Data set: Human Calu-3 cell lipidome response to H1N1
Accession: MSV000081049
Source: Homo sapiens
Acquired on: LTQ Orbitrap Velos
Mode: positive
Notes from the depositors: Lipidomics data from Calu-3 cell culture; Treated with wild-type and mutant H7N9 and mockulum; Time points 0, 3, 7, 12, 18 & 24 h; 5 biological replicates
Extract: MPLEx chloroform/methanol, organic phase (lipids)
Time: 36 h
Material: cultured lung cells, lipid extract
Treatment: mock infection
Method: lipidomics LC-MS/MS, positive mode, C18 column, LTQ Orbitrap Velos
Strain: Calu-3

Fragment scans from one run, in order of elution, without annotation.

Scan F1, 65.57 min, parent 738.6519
Peak,Product m/z,Rel. Int.
1,425.439,154
2,426.470,140
3,437.388,313
4,438.349,834
5,439.355,822
6,440.517,104
7,441.477,42
8,464.428,54
9,465.426,279
10,466.467,977
11,467.507,848
12,482.349,62
13,485.520,39
14,506.542,45
15,537.678,289
16,538.717,330
17,549.449,47
18,575.466,178
19,576.589,490
20,577.603,999
21,578.522,41
22,592.743,102
23,640.561,128
24,679.622,142
25,680.585,47
26,696.598,77
27,720.719,347
28,721.733,613

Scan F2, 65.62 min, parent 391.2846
Peak,Product m/z,Rel. Int.
1,105.023,115
2,147.014,139
3,174.942,195
4,177.056,90
5,207.205,278
6,293.354,351
7,299.285,130
8,303.242,237
9,317.250,235
10,319.018,372
11,373.331,999

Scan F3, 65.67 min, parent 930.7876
Peak,Product m/z,Rel. Int.
1,283.349,59
2,309.347,36
3,342.025,35
4,492.478,72
5,493.367,43
6,520.710,43
7,522.357,67
8,538.060,39
9,547.695,40
10,548.495,32
11,549.675,53
12,552.512,43
13,618.435,31
14,816.223,39
15,846.600,42
16,866.804,32
17,870.892,102
18,871.715,117
19,872.802,999
20,873.867,37
21,887.603,62
22,894.403,72
23,900.895,117
24,911.969,84
25,912.867,291
26,913.743,104
27,926.380,47
28,930.784,538

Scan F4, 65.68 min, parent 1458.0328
Peak,Product m/z,Rel. Int.
1,576.537,210
2,581.839,206
3,601.665,363
4,606.672,485
5,642.537,298
6,815.589,687
7,816.933,241
8,841.614,681
9,843.933,375
10,845.605,382
11,853.593,293
12,854.664,340
13,864.775,303
14,871.797,543
15,875.670,555
16,878.864,403
17,879.728,321
18,880.529,223
19,881.651,415
20,883.568,239
21,940.541,286
22,1097.773,215
23,1304.303,862
24,1309.269,441
25,1382.244,270
26,1421.983,370
27,1439.328,394
28,1440.174,999

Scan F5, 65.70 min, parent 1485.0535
Peak,Product m/z,Rel. Int.
1,506.409,177
2,602.558,115
3,826.629,216
4,831.051,99
5,844.068,352
6,846.032,110
7,863.629,192
8,867.630,306
9,882.926,198
10,883.661,168
11,884.550,183
12,904.637,116
13,992.661,171
14,1079.012,40
15,1181.149,366
16,1204.026,256
17,1342.993,176
18,1350.095,110
19,1416.450,207
20,1424.897,369
21,1437.659,247
22,1449.916,202
23,1453.087,194
24,1466.479,999
25,1467.336,708

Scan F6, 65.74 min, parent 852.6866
Peak,Product m/z,Rel. Int.
1,184.062,999
2,502.517,99
3,509.789,32
4,566.360,37
5,578.746,41
6,647.603,45
7,668.739,42
8,670.609,81
9,672.341,48
10,711.832,320
11,729.618,45
12,754.692,78
13,792.837,89
14,793.674,455
15,809.652,195
16,817.002,41
17,835.062,98
18,842.676,92

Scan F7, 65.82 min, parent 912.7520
Peak,Product m/z,Rel. Int.
1,488.261,459
2,546.765,124
3,563.593,143
4,573.412,249
5,574.315,647
6,575.469,353
7,601.695,136
8,612.531,182
9,613.794,281
10,619.326,158
11,631.441,222
12,656.806,258
13,767.213,154
14,778.722,186
15,804.871,182
16,811.693,144
17,828.763,323
18,839.274,126
19,851.289,130
20,852.680,145
21,853.457,131
22,875.854,296
23,878.449,216
24,883.219,337
25,884.294,209
26,885.612,158
27,894.016,307
28,895.117,999

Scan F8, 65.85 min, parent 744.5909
Peak,Product m/z,Rel. Int.
1,183.971,999
2,504.396,48
3,603.470,207
4,685.581,45
5,725.683,56
6,726.778,45

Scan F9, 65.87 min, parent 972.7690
Peak,Product m/z,Rel. Int.
1,526.600,91
2,566.470,277
3,587.458,259
4,592.121,359
5,595.588,313
6,615.738,105
7,648.787,174
8,689.564,97
9,710.672,137
10,803.812,244
11,898.485,281
12,911.511,193
13,916.468,642
14,927.839,335
15,930.450,244
16,936.754,269
17,943.256,624
18,947.415,238
19,949.470,481
20,954.930,999

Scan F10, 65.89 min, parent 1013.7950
Peak,Product m/z,Rel. Int.
1,320.280,205
2,562.285,178
3,575.412,905
4,627.301,345
5,671.368,437
6,704.896,415
7,748.670,611
8,759.226,306
9,826.762,366
10,828.933,371
11,915.188,202
12,938.895,606
13,964.491,355
14,969.973,273
15,987.866,479
16,996.009,999

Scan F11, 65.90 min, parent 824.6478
Peak,Product m/z,Rel. Int.
1,183.931,117
2,765.661,999

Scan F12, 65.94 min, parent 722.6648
Peak,Product m/z,Rel. Int.
1,184.073,999
2,185.077,271
3,186.077,99
4,320.333,31
5,338.343,60
6,339.288,112
7,356.351,35
8,423.382,116
9,687.628,59

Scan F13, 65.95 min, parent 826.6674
Peak,Product m/z,Rel. Int.
1,184.013,999
2,202.177,33
3,300.266,64
4,464.495,103
5,476.431,61
6,501.532,63
7,504.499,42
8,543.320,35
9,558.361,34
10,584.370,31
11,602.823,37
12,643.711,69
13,766.697,214
14,767.616,638
15,772.698,55
16,783.805,66
17,797.557,42
18,808.442,190
19,809.066,158
20,810.079,75
21,818.328,77

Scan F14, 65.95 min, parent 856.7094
Peak,Product m/z,Rel. Int.
1,184.107,999
2,185.109,423
3,186.150,77
4,511.778,65
5,530.147,37
6,571.576,31
7,601.556,57
8,715.748,467
9,758.777,56
10,822.953,43
11,838.269,51
12,838.953,199

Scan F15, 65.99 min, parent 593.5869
Peak,Product m/z,Rel. Int.
1,122.951,225
2,137.168,58
3,165.100,221
4,169.220,241
5,195.104,77
6,197.249,366
7,211.138,333
8,225.265,88
9,239.199,480
10,240.112,92
11,267.234,180
12,281.303,797
13,285.350,84
14,309.333,349
15,318.870,138
16,320.360,92
17,325.361,112
18,337.355,999
19,338.355,143
20,340.964,58
21,431.316,167
22,441.485,136
23,451.503,126
24,528.676,136
25,548.544,126
26,563.435,80
27,575.530,189
28,576.366,261

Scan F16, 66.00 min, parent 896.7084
Peak,Product m/z,Rel. Int.
1,183.942,999
2,199.057,175
3,278.739,181
4,319.182,160
5,543.997,159
6,577.697,151
7,582.915,158
8,585.446,255
9,594.816,166
10,599.424,267
11,601.702,310
12,614.385,316
13,615.421,386
14,625.708,351
15,639.386,237
16,641.817,169
17,646.582,207
18,662.693,586
19,763.112,266
20,773.616,357
21,794.547,215
22,799.620,208
23,837.817,661
24,839.879,177
25,852.568,510
26,878.960,690
27,879.989,328
28,880.649,203

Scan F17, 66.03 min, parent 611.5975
Peak,Product m/z,Rel. Int.
1,223.003,146
2,269.214,323
3,275.277,395
4,336.354,321
5,455.547,214
6,555.474,482
7,593.598,999
8,594.442,408
9,595.568,270

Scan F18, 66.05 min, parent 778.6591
Peak,Product m/z,Rel. Int.
1,184.005,999
2,185.073,189
3,186.122,91
4,392.402,80
5,637.699,30
6,654.612,148
7,760.771,41

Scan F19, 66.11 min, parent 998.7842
Peak,Product m/z,Rel. Int.
1,284.118,61
2,529.157,15
3,576.352,30
4,645.757,22
5,699.623,19
6,714.528,26
7,746.584,50
8,748.872,30
9,800.302,62
10,854.547,42
11,923.953,41
12,935.325,67
13,937.952,30
14,939.034,47
15,957.212,18
16,970.312,11
17,980.343,104
18,981.141,83
19,982.207,17
20,998.793,999

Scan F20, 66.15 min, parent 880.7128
Peak,Product m/z,Rel. Int.
1,184.029,999
2,184.970,57
3,739.780,155
4,821.654,169
5,837.826,31

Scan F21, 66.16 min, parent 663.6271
Peak,Product m/z,Rel. Int.
1,339.327,105
2,551.379,146
3,552.414,31
4,607.398,999
5,608.417,121
6,645.702,610
7,646.432,48
8,663.636,426

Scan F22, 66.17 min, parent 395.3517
Peak,Product m/z,Rel. Int.
1,83.029,48
2,97.126,49
3,109.141,93
4,111.110,40
5,121.157,39
6,123.140,82
7,135.110,130
8,139.175,50
9,149.130,56
10,153.133,36
11,177.192,32
12,191.147,47
13,192.211,32
14,193.161,42
15,207.174,44
16,221.200,63
17,222.248,31
18,251.145,58
19,303.287,370
20,321.324,999
21,322.345,201
22,363.396,32
23,377.392,156
24,378.317,107

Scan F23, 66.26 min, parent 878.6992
Peak,Product m/z,Rel. Int.
1,183.981,999
2,592.489,33
3,603.695,37
4,604.674,171
5,737.756,58
6,818.567,88
7,819.743,417
8,835.655,139

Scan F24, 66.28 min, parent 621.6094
Peak,Product m/z,Rel. Int.
1,137.100,75
2,151.074,59
3,165.092,57
4,220.176,65
5,225.199,59
6,261.256,51
7,276.304,55
8,281.245,76
9,282.201,115
10,291.345,51
11,297.214,51
12,298.359,55
13,310.364,68
14,322.358,61
15,345.280,221
16,346.378,469
17,347.400,413
18,363.400,411
19,364.417,999
20,365.414,691
21,374.418,88
22,375.418,74
23,380.362,63
24,381.319,77
25,391.422,59
26,393.409,114
27,603.570,136
28,604.411,86

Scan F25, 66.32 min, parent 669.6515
Peak,Product m/z,Rel. Int.
1,233.195,65
2,283.116,160
3,284.304,182
4,299.256,69
5,311.382,470
6,312.330,384
7,369.306,112
8,377.405,65
9,394.296,64
10,399.288,78
11,420.757,91
12,429.288,70
13,430.491,67
14,510.441,85
15,524.664,96
16,560.637,78
17,591.230,143
18,593.481,97
19,609.392,204
20,613.357,388
21,624.671,73
22,625.434,98
23,626.665,89
24,627.626,160
25,637.297,158
26,638.670,126
27,651.569,999
28,652.643,870

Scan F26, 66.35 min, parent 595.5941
Peak,Product m/z,Rel. Int.
1,127.164,277
2,141.151,468
3,155.038,167
4,156.170,277
5,165.059,217
6,183.165,314
7,197.225,168
8,211.189,401
9,212.098,284
10,221.277,167
11,241.191,137
12,258.199,270
13,264.298,358
14,282.216,492
15,283.226,221
16,297.314,406
17,321.394,195
18,338.368,999
19,339.357,409
20,367.387,170
21,403.823,146
22,407.485,174
23,451.295,140
24,521.748,137
25,529.791,203
26,577.056,231
27,578.956,210
28,581.282,140

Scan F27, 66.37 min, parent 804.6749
Peak,Product m/z,Rel. Int.
1,184.014,999
2,185.087,306
3,186.059,112

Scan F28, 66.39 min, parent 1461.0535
Peak,Product m/z,Rel. Int.
1,604.590,207
2,614.616,163
3,746.829,301
4,828.684,157
5,852.871,291
6,857.751,324
7,862.696,165
8,868.368,226
9,871.595,361
10,873.178,163
11,874.617,263
12,876.636,242
13,899.622,304
14,914.816,216
15,926.898,293
16,1152.648,288
17,1173.860,178
18,1221.123,172
19,1312.166,228
20,1384.061,391
21,1393.821,263
22,1401.173,521
23,1404.089,263
24,1413.378,268
25,1417.172,235
26,1424.683,250
27,1443.268,999
28,1451.499,320

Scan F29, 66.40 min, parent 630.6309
Peak,Product m/z,Rel. Int.
1,252.197,40
2,264.308,260
3,292.252,43
4,293.271,34
5,310.262,31
6,341.289,57
7,342.403,58
8,377.324,38
9,378.436,82
10,434.448,32
11,458.526,35
12,551.460,32
13,570.498,32
14,612.661,999
15,613.595,150
16,614.669,35

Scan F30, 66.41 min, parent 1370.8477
Peak,Product m/z,Rel. Int.
1,417.432,227
2,638.486,444
3,689.530,228
4,765.033,354
5,767.205,277
6,769.721,304
7,777.703,306
8,783.830,224
9,809.810,391
10,810.632,269
11,851.697,247
12,859.470,211
13,906.133,197
14,933.802,214
15,964.712,211
16,965.580,218
17,1080.722,230
18,1099.106,239
19,1115.047,454
20,1119.353,226
21,1201.106,271
22,1227.506,465
23,1268.836,261
24,1284.738,383
25,1293.682,293
26,1312.263,580
27,1323.359,222
28,1353.712,999

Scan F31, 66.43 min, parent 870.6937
Peak,Product m/z,Rel. Int.
1,184.028,999

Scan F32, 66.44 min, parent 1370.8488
Peak,Product m/z,Rel. Int.
1,457.320,498
2,497.703,206
3,533.536,235
4,689.878,290
5,744.429,283
6,768.464,288
7,780.617,242
8,783.634,373
9,825.535,648
10,857.551,211
11,880.905,219
12,957.169,537
13,1060.164,405
14,1070.995,316
15,1157.837,215
16,1232.788,309
17,1273.182,834
18,1275.455,298
19,1295.999,999
20,1299.160,378
21,1317.182,464
22,1320.996,199
23,1327.425,481
24,1344.278,258
25,1352.332,821
26,1352.967,758
27,1354.220,474
28,1355.952,288

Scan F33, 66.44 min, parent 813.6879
Peak,Product m/z,Rel. Int.
1,183.991,999
2,185.137,37
3,208.052,36
4,392.094,46
5,393.379,133
6,449.348,34
7,467.477,113
8,474.363,226
9,475.378,187
10,512.488,48
11,557.562,42
12,583.495,39
13,628.656,88
14,715.728,47
15,726.697,47
16,752.063,37
17,754.579,301
18,757.835,36
19,795.772,441
20,796.662,81

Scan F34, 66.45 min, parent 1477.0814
Peak,Product m/z,Rel. Int.
1,107.086,59
2,135.116,63
3,154.860,56
4,184.072,74
5,195.107,58
6,256.959,132
7,263.854,64
8,274.969,999
9,275.972,88
10,317.934,56
11,352.350,62
12,422.220,76
13,601.520,481
14,602.521,406
15,608.577,63
16,636.484,60
17,668.081,80
18,978.591,64
19,983.898,72
20,1233.199,64
21,1246.415,62
22,1257.717,66
23,1262.598,62
24,1263.219,69
25,1263.523,71
26,1297.928,245
27,1324.972,60
28,1403.652,89

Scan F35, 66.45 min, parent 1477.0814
Peak,Product m/z,Rel. Int.
1,601.565,405
2,602.597,273
3,603.639,110
4,604.718,35
5,857.624,32
6,858.486,54
7,873.596,151
8,874.607,147
9,875.572,939
10,876.551,999
11,877.544,197
12,878.534,111

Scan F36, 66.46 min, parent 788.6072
Peak,Product m/z,Rel. Int.
1,184.067,999
2,264.171,39
3,266.164,30
4,272.323,40
5,397.915,49
6,472.741,76
7,491.654,53
8,502.566,54
9,504.236,51
10,505.678,66
11,508.607,39
12,518.540,31
13,522.542,98
14,532.649,132
15,548.894,98
16,552.558,33
17,601.523,47
18,604.676,48
19,627.867,31
20,647.725,123
21,675.586,37
22,752.634,56
23,753.583,67
24,771.126,233
25,771.794,352

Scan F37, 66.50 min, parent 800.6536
Peak,Product m/z,Rel. Int.
1,184.065,999
2,451.238,36
3,484.777,59
4,508.374,57
5,517.469,92
6,519.473,46
7,522.372,77
8,532.403,120
9,548.410,186
10,549.517,44
11,562.836,45
12,587.266,82
13,589.652,55
14,615.947,85
15,617.783,101
16,630.327,68
17,706.429,39
18,713.765,57
19,740.703,86
20,741.693,566
21,756.322,61
22,757.250,44
23,782.117,78
24,783.062,94
25,783.723,66

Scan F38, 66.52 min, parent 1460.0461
Peak,Product m/z,Rel. Int.
1,453.425,192
2,563.843,257
3,602.095,249
4,604.619,245
5,803.084,232
6,814.271,154
7,821.136,180
8,853.619,158
9,861.607,222
10,864.664,194
11,871.813,336
12,878.121,293
13,887.564,321
14,896.714,232
15,897.553,429
16,898.627,210
17,899.740,999
18,900.562,370
19,1077.607,417
20,1089.859,171
21,1132.675,347
22,1215.422,267
23,1229.356,187
24,1347.531,180
25,1371.646,222
26,1414.073,205
27,1441.127,475
28,1442.340,186

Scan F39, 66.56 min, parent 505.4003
Peak,Product m/z,Rel. Int.
1,94.973,66
2,191.188,436
3,218.956,163
4,247.225,107
5,253.043,999
6,261.158,149
7,449.130,99
8,450.192,268
9,459.068,129
10,461.507,134
11,490.126,148

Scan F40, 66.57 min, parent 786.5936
Peak,Product m/z,Rel. Int.
1,183.956,999
2,184.795,50
3,363.909,40
4,395.790,47
5,464.395,30
6,466.812,37
7,505.155,45
8,522.560,87
9,530.595,34
10,546.803,39
11,563.625,44
12,619.015,39
13,660.724,40
14,662.711,30
15,725.170,42
16,730.735,72
17,744.873,38
18,768.749,275
19,769.425,37
20,775.146,40

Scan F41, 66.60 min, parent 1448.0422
Peak,Product m/z,Rel. Int.
1,573.498,382
2,574.512,251
3,576.199,366
4,599.559,373
5,600.525,336
6,601.634,583
7,602.546,626
8,845.610,459
9,846.612,679
10,847.476,595
11,848.479,999
12,850.744,452
13,854.427,375
14,857.751,501
15,859.682,269
16,871.446,590
17,873.623,424
18,875.688,949
19,876.755,244
20,897.506,206
21,899.441,431
22,942.781,418
23,1261.248,233
24,1288.185,279
25,1389.463,241
26,1391.489,591
27,1393.431,478
28,1431.171,543

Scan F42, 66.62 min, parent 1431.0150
Peak,Product m/z,Rel. Int.
1,578.725,299
2,635.532,204
3,743.969,227
4,795.405,330
5,814.649,184
6,825.526,211
7,826.776,220
8,828.868,302
9,852.574,439
10,853.698,999
11,854.792,240
12,855.682,285
13,871.779,304
14,918.679,208
15,937.120,169
16,1071.959,372
17,1175.140,216
18,1199.350,173
19,1351.588,235
20,1366.000,237
21,1372.274,183
22,1374.753,184
23,1396.736,451
24,1405.920,314
25,1413.295,526
26,1414.028,807
27,1414.831,225
28,1415.442,242

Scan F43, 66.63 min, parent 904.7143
Peak,Product m/z,Rel. Int.
1,183.938,938
2,263.220,117
3,483.592,104
4,492.448,145
5,573.351,130
6,592.843,111
7,622.475,280
8,634.764,107
9,646.552,312
10,647.630,247
11,648.670,389
12,699.772,126
13,721.794,631
14,731.571,114
15,732.184,101
16,749.104,204
17,809.771,115
18,832.718,113
19,843.303,146
20,844.761,163
21,845.563,999
22,846.788,129
23,861.660,344
24,877.097,225
25,878.293,110
26,885.915,501
27,886.883,544
28,894.853,123

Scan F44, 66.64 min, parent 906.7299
Peak,Product m/z,Rel. Int.
1,322.336,343
2,351.188,231
3,421.347,267
4,430.746,212
5,530.269,360
6,557.044,210
7,579.534,217
8,612.655,271
9,622.206,234
10,625.621,242
11,642.430,280
12,655.333,401
13,684.009,221
14,716.856,486
15,723.650,999
16,765.718,466
17,766.701,298
18,787.114,369
19,790.985,290
20,847.738,859
21,848.762,249
22,861.345,245
23,866.055,302
24,873.319,480
25,878.088,331
26,887.942,314
27,889.259,508
28,898.793,399

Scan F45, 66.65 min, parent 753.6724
Peak,Product m/z,Rel. Int.
1,361.338,93
2,362.364,151
3,363.661,29
4,364.316,155
5,365.337,106
6,389.358,48
7,390.429,99
8,392.262,546
9,393.277,481
10,496.569,73
11,497.460,30
12,525.627,41
13,543.430,31
14,612.692,67
15,655.440,416
16,656.392,50
17,693.520,33
18,694.670,121
19,695.570,293
20,697.578,29
21,709.649,53
22,710.674,146
23,717.679,37
24,721.928,30
25,734.815,91
26,735.655,441
27,736.615,211
28,753.678,999

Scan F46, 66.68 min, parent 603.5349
Peak,Product m/z,Rel. Int.
1,135.121,25
2,149.159,25
3,151.164,13
4,163.174,16
5,165.123,12
6,247.245,53
7,265.224,356
8,266.219,23
9,321.308,118
10,339.156,15
11,341.298,18
12,529.547,96
13,547.584,13
14,585.649,13
15,603.530,999

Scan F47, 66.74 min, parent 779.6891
Peak,Product m/z,Rel. Int.
1,184.157,113
2,361.267,97
3,389.427,133
4,392.365,999
5,420.454,108
6,460.269,125
7,499.411,162
8,525.288,105
9,534.603,93
10,595.740,122
11,597.491,168
12,600.753,154
13,634.784,434
14,638.366,92
15,639.584,126
16,656.751,638
17,682.758,260
18,704.465,104
19,720.896,130
20,721.567,882
21,722.678,160
22,736.423,180
23,737.734,562
24,744.628,155
25,745.659,308
26,753.887,98
27,762.816,621
28,763.775,215

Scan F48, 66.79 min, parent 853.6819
Peak,Product m/z,Rel. Int.
1,184.017,999
2,184.974,119
3,255.245,39
4,484.380,40
5,541.641,36
6,549.660,78
7,569.491,30
8,589.358,35
9,646.962,32
10,648.780,32
11,712.673,334
12,768.666,32
13,793.691,162
14,794.745,939
15,796.133,87
16,810.499,549
17,835.569,130

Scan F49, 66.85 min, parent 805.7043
Peak,Product m/z,Rel. Int.
1,184.071,246
2,185.075,150
3,186.131,317
4,230.177,122
5,385.254,129
6,440.241,153
7,485.255,106
8,520.853,99
9,541.631,207
10,550.550,811
11,564.402,99
12,621.878,242
13,634.882,298
14,635.679,121
15,643.774,122
16,647.482,185
17,677.003,215
18,682.685,999
19,683.567,233
20,708.688,146
21,736.703,212
22,744.702,112
23,746.620,265
24,747.568,304
25,770.561,191
26,777.866,170
27,788.608,218
28,789.918,168

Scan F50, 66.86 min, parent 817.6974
Peak,Product m/z,Rel. Int.
1,183.988,999
2,185.089,117
3,671.722,39
4,676.611,73
5,693.713,107
6,799.818,155
7,801.903,39

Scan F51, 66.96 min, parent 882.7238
Peak,Product m/z,Rel. Int.
1,183.988,999
2,185.025,304
3,474.210,110
4,478.419,222
5,503.827,172
6,543.355,153
7,551.716,113
8,592.500,110
9,593.629,128
10,600.106,365
11,600.763,161
12,613.643,161
13,625.682,118
14,699.938,143
15,737.763,172
16,759.748,261
17,770.957,112
18,785.765,183
19,823.218,444
20,823.859,193
21,824.517,109
22,827.582,128
23,839.741,724
24,855.967,220
25,863.136,268
26,864.873,910
27,866.248,179
28,877.084,172
